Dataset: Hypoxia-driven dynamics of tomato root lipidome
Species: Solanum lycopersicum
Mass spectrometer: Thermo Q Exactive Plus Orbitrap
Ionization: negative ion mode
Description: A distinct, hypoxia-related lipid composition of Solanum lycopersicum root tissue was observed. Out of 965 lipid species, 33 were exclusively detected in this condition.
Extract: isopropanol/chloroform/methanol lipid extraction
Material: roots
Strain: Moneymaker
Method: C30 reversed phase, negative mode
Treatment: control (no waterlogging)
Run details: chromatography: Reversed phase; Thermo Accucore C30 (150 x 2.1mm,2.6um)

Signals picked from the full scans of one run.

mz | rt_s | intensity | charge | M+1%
256.906 | 532 | 5.0e5 | - | -
226.978 | 532 | 4.5e5 | - | -
260.899 | 532 | 2.7e5 | - | -
384.192 | 532 | 1.7e5 | - | -
752.488 | 532 | 1.4e5 | 1 | 40
543.167 | 532 | 1.0e5 | - | -
280.898 | 532 | 9.5e4 | - | -
639.448 | 532 | 9.5e4 | 1 | 47
198.864 | 534 | 2.6e5 | - | -
242.906 | 534 | 1.3e5 | - | -
144.916 | 534 | 1.0e5 | - | -
201.858 | 535 | 5.1e5 | - | -
112.946 | 535 | 1.5e5 | - | -
112.981 | 535 | 1.2e5 | - | -
248.960 | 535 | 1.1e5 | - | -
159.982 | 535 | 6.3e4 | - | -
527.396 | 537 | 6.4e5 | 1 | 31
100.925 | 537 | 6.1e5 | - | -
428.187 | 537 | 5.8e5 | 1 | 31
336.856 | 537 | 2.8e5 | 1 | 14
593.406 | 537 | 2.2e5 | - | -
334.855 | 537 | 2.1e5 | - | -
158.968 | 537 | 2.1e5 | - | -
542.165 | 537 | 1.9e5 | - | -
158.909 | 537 | 1.6e5 | - | -
330.857 | 537 | 1.5e5 | - | -
116.924 | 537 | 1.2e5 | - | -
158.983 | 537 | 8.7e4 | - | -
332.855 | 537 | 8.5e4 | - | -
144.918 | 537 | 8.3e4 | - | -
228.994 | 537 | 7.8e4 | - | -
112.998 | 537 | 7.3e4 | - | -
189.888 | 537 | 6.7e4 | - | -
158.981 | 539 | 1.9e5 | - | -
283.264 | 539 | 1.8e5 | 1 | 25
594.410 | 539 | 1.5e5 | - | -
953.548 | 539 | 1.1e5 | - | -
329.270 | 539 | 1.1e5 | - | -
184.889 | 539 | 9.4e4 | - | -
130.928 | 540 | 4.3e5 | - | -
159.039 | 540 | 1.7e5 | 1 | 13
188.887 | 540 | 1.1e5 | - | -
644.181 | 540 | 8.3e4 | - | -
117.018 | 542 | 1.1e5 | - | -
655.479 | 542 | 6.3e4 | 1 | 53
683.475 | 547 | 2.2e5 | 1 | 41
624.425 | 550 | 5.9e5 | 1 | 34
619.422 | 550 | 4.3e5 | 1 | 41
115.924 | 551 | 1.5e5 | - | -
399.348 | 551 | 1.3e5 | - | -
820.514 | 551 | 8.1e4 | 1 | 36
130.928 | 553 | 4.6e5 | - | -
837.484 | 555 | 3.8e5 | 1 | 48
115.915 | 555 | 1.6e5 | - | -
144.917 | 555 | 9.0e4 | - | -
653.464 | 555 | 9.0e4 | 1 | 66
193.931 | 555 | 7.3e4 | - | -
333.856 | 558 | 1.6e5 | - | -
176.912 | 558 | 1.4e5 | - | -
144.928 | 558 | 8.9e4 | - | -
152.034 | 558 | 8.3e4 | - | -
594.378 | 561 | 2.6e5 | 1 | 45
338.858 | 561 | 1.0e5 | - | -
100.925 | 563 | 5.8e5 | - | -
130.928 | 563 | 4.1e5 | - | -
115.924 | 563 | 1.6e5 | - | -
115.880 | 563 | 1.4e5 | - | -
293.870 | 563 | 7.8e4 | 1 | 27
159.982 | 563 | 6.3e4 | - | -
115.960 | 564 | 1.6e5 | - | -
113.024 | 564 | 1.5e5 | - | -
159.040 | 564 | 1.2e5 | - | -
633.438 | 564 | 1.2e5 | 1 | 42
842.556 | 564 | 1.1e5 | - | -
818.555 | 564 | 8.9e4 | 1 | 62
645.462 | 564 | 5.9e4 | - | -
903.457 | 566 | 9.6e4 | 1 | 87
608.394 | 569 | 1.8e5 | 1 | 24
335.856 | 569 | 1.1e5 | - | -
588.430 | 569 | 1.0e5 | 1 | 38
112.980 | 571 | 2.0e5 | - | -
115.915 | 571 | 1.9e5 | - | -
816.541 | 571 | 1.9e5 | 1 | 42
669.459 | 571 | 1.8e5 | 1 | 35
669.495 | 571 | 8.6e4 | - | -
301.904 | 571 | 7.3e4 | - | -
299.776 | 571 | 6.2e4 | - | -
335.913 | 571 | 6.0e4 | - | -
303.899 | 572 | 6.2e5 | 1 | 25
417.876 | 572 | 4.2e5 | 1 | 33
228.906 | 572 | 1.2e5 | - | -
144.928 | 572 | 9.2e4 | - | -
197.856 | 572 | 9.0e4 | - | -
808.514 | 572 | 6.8e4 | 1 | 48
843.559 | 572 | 6.6e4 | - | -
697.490 | 574 | 3.3e5 | 1 | 37
115.924 | 574 | 1.7e5 | - | -
112.980 | 575 | 1.7e5 | - | -
112.945 | 575 | 1.6e5 | - | -
158.909 | 577 | 1.4e5 | - | -
341.306 | 577 | 1.1e5 | - | -
841.487 | 577 | 7.1e4 | - | -
607.422 | 578 | 2.4e5 | 1 | 48
517.390 | 580 | 1.5e5 | 1 | 41
116.969 | 580 | 8.8e4 | - | -
113.988 | 582 | 5.1e5 | - | -
765.472 | 582 | 1.5e5 | 1 | 69
730.503 | 582 | 1.4e5 | 1 | 34
754.503 | 582 | 6.7e4 | - | -
115.915 | 583 | 1.8e5 | - | -
112.980 | 583 | 1.6e5 | - | -
130.928 | 585 | 4.7e5 | - | -
118.931 | 586 | 1.4e5 | - | -
762.472 | 586 | 1.2e5 | 1 | 50
805.197 | 586 | 8.5e4 | 1 | 70
159.982 | 586 | 6.5e4 | - | -
100.925 | 588 | 5.9e5 | - | -
796.514 | 588 | 2.0e5 | 1 | 59
158.968 | 588 | 1.9e5 | - | -
144.916 | 588 | 1.1e5 | - | -
144.979 | 588 | 1.0e5 | - | -
127.039 | 588 | 7.1e4 | - | -
429.295 | 590 | 1.8e5 | 1 | 22
115.880 | 590 | 1.5e5 | - | -
112.946 | 590 | 1.4e5 | - | -
728.487 | 590 | 1.3e5 | 1 | 34
683.475 | 591 | 4.4e5 | 1 | 38
619.422 | 591 | 3.7e5 | 1 | 43
407.169 | 591 | 8.7e4 | - | -
100.925 | 594 | 6.0e5 | - | -
115.915 | 594 | 1.8e5 | - | -
158.910 | 594 | 1.5e5 | - | -
130.928 | 596 | 4.4e5 | - | -
134.921 | 596 | 2.8e5 | - | -
160.917 | 598 | 3.3e5 | - | -
128.927 | 598 | 1.9e5 | - | -
159.039 | 598 | 1.6e5 | - | -
194.082 | 598 | 1.5e5 | - | -
244.849 | 598 | 1.0e5 | - | -
144.928 | 598 | 9.8e4 | - | -
803.198 | 599 | 1.8e5 | 1 | 64
118.931 | 599 | 1.5e5 | - | -
257.909 | 599 | 1.2e5 | - | -
955.563 | 599 | 8.9e4 | 1 | 71
207.139 | 599 | 8.8e4 | - | -
100.929 | 599 | 6.2e4 | - | -
115.924 | 601 | 1.8e5 | - | -
590.447 | 601 | 1.0e5 | - | -
577.415 | 601 | 6.0e4 | - | -
633.438 | 602 | 1.6e5 | 1 | 43
711.506 | 602 | 6.9e4 | - | -
841.503 | 602 | 6.1e4 | - | -
551.199 | 604 | 7.1e4 | 1 | 21
112.980 | 606 | 1.5e5 | - | -
708.462 | 606 | 8.0e4 | - | -
477.395 | 606 | 7.6e4 | - | -
437.206 | 606 | 6.7e4 | - | -
638.441 | 607 | 2.2e5 | 1 | 38
597.189 | 609 | 1.2e5 | 1 | 52
113.024 | 610 | 2.1e5 | - | -
839.499 | 612 | 3.3e5 | 1 | 62
669.496 | 612 | 1.6e5 | 1 | 44
829.487 | 613 | 1.0e5 | - | -
112.998 | 613 | 6.0e4 | - | -
697.490 | 614 | 5.1e5 | 1 | 45
762.504 | 614 | 7.3e4 | - | -
384.263 | 614 | 6.2e4 | - | -
817.488 | 615 | 2.9e5 | 1 | 46
692.438 | 616 | 7.0e4 | 1 | 47
728.533 | 617 | 9.0e4 | 1 | 56
109.066 | 619 | 2.4e5 | - | -
340.236 | 619 | 2.3e5 | 1 | 15
608.394 | 619 | 2.1e5 | 1 | 37
158.968 | 619 | 1.7e5 | - | -
109.178 | 619 | 1.3e5 | - | -
115.923 | 619 | 1.2e5 | - | -
100.925 | 622 | 5.6e5 | - | -
192.890 | 622 | 5.9e4 | - | -
222.878 | 623 | 3.4e5 | - | -
691.435 | 623 | 1.9e5 | - | -
190.888 | 623 | 1.5e5 | - | -
221.878 | 623 | 1.3e5 | - | -
838.433 | 623 | 1.3e5 | 1 | 58
112.946 | 623 | 1.2e5 | - | -
159.041 | 623 | 1.1e5 | - | -
144.980 | 623 | 6.6e4 | - | -
136.890 | 625 | 3.1e5 | - | -
216.879 | 625 | 2.3e5 | - | -
333.856 | 625 | 1.7e5 | - | -
330.857 | 625 | 1.5e5 | - | -
115.961 | 625 | 1.3e5 | - | -
792.499 | 625 | 8.3e4 | - | -
116.969 | 625 | 7.4e4 | - | -
621.438 | 627 | 5.0e5 | 1 | 37
806.498 | 627 | 2.7e5 | 1 | 60
220.877 | 627 | 2.6e5 | - | -
336.856 | 627 | 2.5e5 | 1 | 11
219.878 | 627 | 2.3e5 | - | -
334.855 | 627 | 1.8e5 | - | -
157.900 | 627 | 1.5e5 | - | -
224.880 | 627 | 1.4e5 | - | -
335.856 | 627 | 1.3e5 | - | -
218.878 | 627 | 1.3e5 | - | -
135.894 | 627 | 1.1e5 | - | -
780.483 | 627 | 1.0e5 | 1 | 51
187.888 | 627 | 8.8e4 | - | -
212.849 | 627 | 6.0e4 | - | -
186.887 | 628 | 6.8e4 | - | -
818.491 | 630 | 1.2e5 | - | -
791.496 | 631 | 1.9e5 | - | -
545.358 | 631 | 8.6e4 | - | -
130.928 | 633 | 3.5e5 | - | -
113.023 | 633 | 2.4e5 | - | -
115.959 | 633 | 1.5e5 | - | -
160.892 | 633 | 1.0e5 | - | -
591.431 | 635 | 4.3e5 | 1 | 39
810.530 | 635 | 3.5e5 | 1 | 47
112.980 | 635 | 1.7e5 | - | -
158.968 | 635 | 1.6e5 | - | -
437.206 | 635 | 1.1e5 | - | -
112.990 | 635 | 7.5e4 | - | -
159.039 | 636 | 1.3e5 | 1 | 16
583.137 | 636 | 8.2e4 | - | -
483.196 | 636 | 7.3e4 | - | -
112.998 | 636 | 6.1e4 | - | -
643.179 | 638 | 2.8e5 | 1 | 61
789.516 | 638 | 2.5e5 | 1 | 42
883.407 | 638 | 7.9e4 | 1 | 50
115.926 | 638 | 6.9e4 | - | -
597.189 | 639 | 1.6e5 | 1 | 37
843.503 | 639 | 9.8e4 | 1 | 46
629.127 | 639 | 9.1e4 | - | -
592.399 | 639 | 6.7e4 | - | -
630.129 | 639 | 6.2e4 | - | -
158.968 | 641 | 1.5e5 | - | -
146.930 | 641 | 7.8e4 | - | -
551.199 | 641 | 6.2e4 | - | -
772.514 | 643 | 5.2e5 | 1 | 42
115.915 | 643 | 1.7e5 | - | -
784.514 | 643 | 1.1e5 | - | -
711.506 | 643 | 7.0e4 | 1 | 41
115.879 | 644 | 1.9e5 | - | -
729.472 | 644 | 1.7e5 | 1 | 38
112.946 | 644 | 1.5e5 | - | -
805.487 | 644 | 1.4e5 | - | -
304.899 | 644 | 1.1e5 | - | -
158.911 | 644 | 1.1e5 | - | -
242.906 | 644 | 1.0e5 | - | -
202.857 | 644 | 9.8e4 | - | -
116.886 | 644 | 9.0e4 | - | -
144.867 | 644 | 7.8e4 | - | -
260.899 | 646 | 1.8e5 | - | -
160.935 | 646 | 1.6e5 | - | -
116.931 | 646 | 9.5e4 | - | -
144.980 | 646 | 7.6e4 | - | -
559.402 | 646 | 6.9e4 | - | -
201.858 | 647 | 3.4e5 | - | -
228.906 | 647 | 9.5e4 | - | -
144.865 | 647 | 9.4e4 | - | -
293.870 | 647 | 6.3e4 | - | -
738.473 | 647 | 5.9e4 | - | -
213.910 | 649 | 2.7e5 | - | -
200.851 | 649 | 1.5e5 | - | -
127.039 | 649 | 7.1e4 | - | -
199.850 | 651 | 6.1e5 | - | -
618.478 | 651 | 2.1e5 | 1 | 43
115.914 | 651 | 1.5e5 | - | -
100.925 | 652 | 5.9e5 | 1 | 9
778.503 | 652 | 3.0e5 | 1 | 35
417.876 | 652 | 2.8e5 | - | -
113.024 | 652 | 2.2e5 | - | -
824.545 | 652 | 1.7e5 | 1 | 50
257.908 | 652 | 1.2e5 | - | -
119.933 | 652 | 7.6e4 | - | -
555.427 | 652 | 7.3e4 | 1 | 43
193.931 | 652 | 6.9e4 | - | -
115.960 | 654 | 1.9e5 | - | -
342.855 | 654 | 1.6e5 | - | -
128.927 | 654 | 1.6e5 | - | -
159.040 | 654 | 1.3e5 | - | -
116.968 | 654 | 1.0e5 | - | -
144.917 | 654 | 9.5e4 | - | -
144.978 | 654 | 8.6e4 | - | -
244.849 | 654 | 8.1e4 | - | -
164.895 | 654 | 6.6e4 | - | -
332.827 | 654 | 6.0e4 | - | -
146.927 | 655 | 1.8e5 | - | -
115.924 | 655 | 1.5e5 | - | -
144.928 | 655 | 8.8e4 | - | -
100.945 | 655 | 6.5e4 | - | -
287.904 | 655 | 6.0e4 | - | -
303.899 | 657 | 4.5e5 | - | -
112.980 | 657 | 1.6e5 | - | -
418.877 | 657 | 1.1e5 | - | -
752.524 | 659 | 2.4e5 | 1 | 46
145.926 | 659 | 2.3e5 | - | -
115.924 | 659 | 1.8e5 | - | -
160.990 | 659 | 1.2e5 | - | -
156.894 | 659 | 9.1e4 | - | -
206.883 | 659 | 6.9e4 | - | -
722.477 | 660 | 4.3e5 | 1 | 39
117.924 | 660 | 2.6e5 | - | -
115.915 | 660 | 1.7e5 | - | -
116.924 | 660 | 1.3e5 | - | -
567.391 | 660 | 8.3e4 | 1 | 45
228.854 | 660 | 7.9e4 | - | -
922.602 | 660 | 7.3e4 | - | -
197.856 | 660 | 7.0e4 | - | -
130.928 | 662 | 4.7e5 | - | -
226.978 | 662 | 3.4e5 | - | -
128.927 | 662 | 2.0e5 | - | -
115.880 | 662 | 1.3e5 | - | -
159.041 | 662 | 1.1e5 | - | -
144.916 | 662 | 9.4e4 | - | -
116.969 | 662 | 8.5e4 | - | -
332.855 | 662 | 8.3e4 | - | -
159.982 | 662 | 7.1e4 | - | -
160.917 | 663 | 3.2e5 | - | -
717.472 | 663 | 3.1e5 | 1 | 38
793.511 | 663 | 1.6e5 | - | -
119.923 | 663 | 1.6e5 | - | -
115.941 | 663 | 1.1e5 | - | -
116.887 | 663 | 9.6e4 | - | -
144.980 | 663 | 8.6e4 | - | -
176.912 | 663 | 8.5e4 | - | -
259.901 | 665 | 5.9e5 | - | -
256.906 | 665 | 2.9e5 | - | -
115.960 | 665 | 1.8e5 | - | -
198.864 | 665 | 1.8e5 | - | -
957.580 | 665 | 1.7e5 | 1 | 47
118.931 | 665 | 1.7e5 | - | -
274.896 | 665 | 1.5e5 | - | -
162.892 | 665 | 1.4e5 | - | -
210.916 | 665 | 1.4e5 | - | -
214.909 | 665 | 8.2e4 | - | -
115.925 | 665 | 7.5e4 | - | -
261.914 | 665 | 6.9e4 | - | -
815.499 | 667 | 6.5e5 | 1 | 48
100.925 | 667 | 5.8e5 | - | -
684.462 | 667 | 4.8e5 | 1 | 43
118.926 | 667 | 4.3e5 | - | -
744.527 | 667 | 2.5e5 | 1 | 39
841.514 | 667 | 2.1e5 | 1 | 45
101.923 | 667 | 1.7e5 | - | -
158.981 | 667 | 1.5e5 | - | -
696.462 | 667 | 1.1e5 | - | -
159.893 | 667 | 1.0e5 | - | -
564.404 | 667 | 1.0e5 | 1 | 23
456.219 | 667 | 9.8e4 | - | -
340.860 | 667 | 8.0e4 | - | -
411.221 | 667 | 6.1e4 | - | -
794.497 | 668 | 1.5e5 | 1 | 62
158.969 | 668 | 1.5e5 | - | -
526.448 | 668 | 1.3e5 | 1 | 39
594.435 | 668 | 6.4e4 | - | -
652.456 | 670 | 4.9e5 | 1 | 36
920.596 | 670 | 4.5e5 | 1 | 48
112.980 | 670 | 1.7e5 | - | -
114.989 | 670 | 1.0e5 | - | -
623.453 | 670 | 7.5e4 | 1 | 43
819.503 | 671 | 2.5e5 | 1 | 41
776.554 | 673 | 2.2e5 | 1 | 54
741.472 | 673 | 1.1e5 | - | -
973.475 | 675 | 9.7e4 | - | -
714.509 | 676 | 5.9e4 | 1 | 44
710.477 | 678 | 1.5e5 | 1 | 46
887.514 | 680 | 2.6e5 | - | -
764.524 | 681 | 1.0e5 | - | -
825.630 | 683 | 6.0e4 | - | -
145.922 | 685 | 4.4e5 | - | -
239.060 | 685 | 9.9e4 | - | -
636.425 | 685 | 9.2e4 | 1 | 37
877.216 | 686 | 3.3e5 | 1 | 83
888.517 | 687 | 1.4e5 | - | -
933.504 | 687 | 4.4e5 | 1 | 67
575.435 | 687 | 6.9e4 | 1 | 32
146.922 | 689 | 2.9e5 | - | -
623.453 | 689 | 6.9e4 | - | -
945.580 | 690 | 6.9e4 | 1 | 65
127.039 | 690 | 6.0e4 | - | -
789.516 | 692 | 1.9e5 | 1 | 53
798.530 | 692 | 1.8e5 | 1 | 57
739.456 | 692 | 8.9e4 | 1 | 54
115.925 | 693 | 1.1e5 | - | -
330.857 | 693 | 6.7e4 | - | -
908.439 | 693 | 6.0e4 | - | -
101.932 | 695 | 5.5e5 | - | -
200.858 | 695 | 5.3e5 | - | -
130.928 | 695 | 3.0e5 | - | -
113.023 | 695 | 2.4e5 | - | -
226.978 | 695 | 1.8e5 | - | -
782.498 | 695 | 1.5e5 | 1 | 48
213.910 | 695 | 1.5e5 | - | -
256.906 | 695 | 1.4e5 | - | -
201.858 | 695 | 1.2e5 | - | -
336.856 | 695 | 9.8e4 | - | -
116.932 | 695 | 6.7e4 | - | -
116.969 | 695 | 6.0e4 | - | -
100.925 | 697 | 4.1e5 | - | -
259.901 | 697 | 2.2e5 | - | -
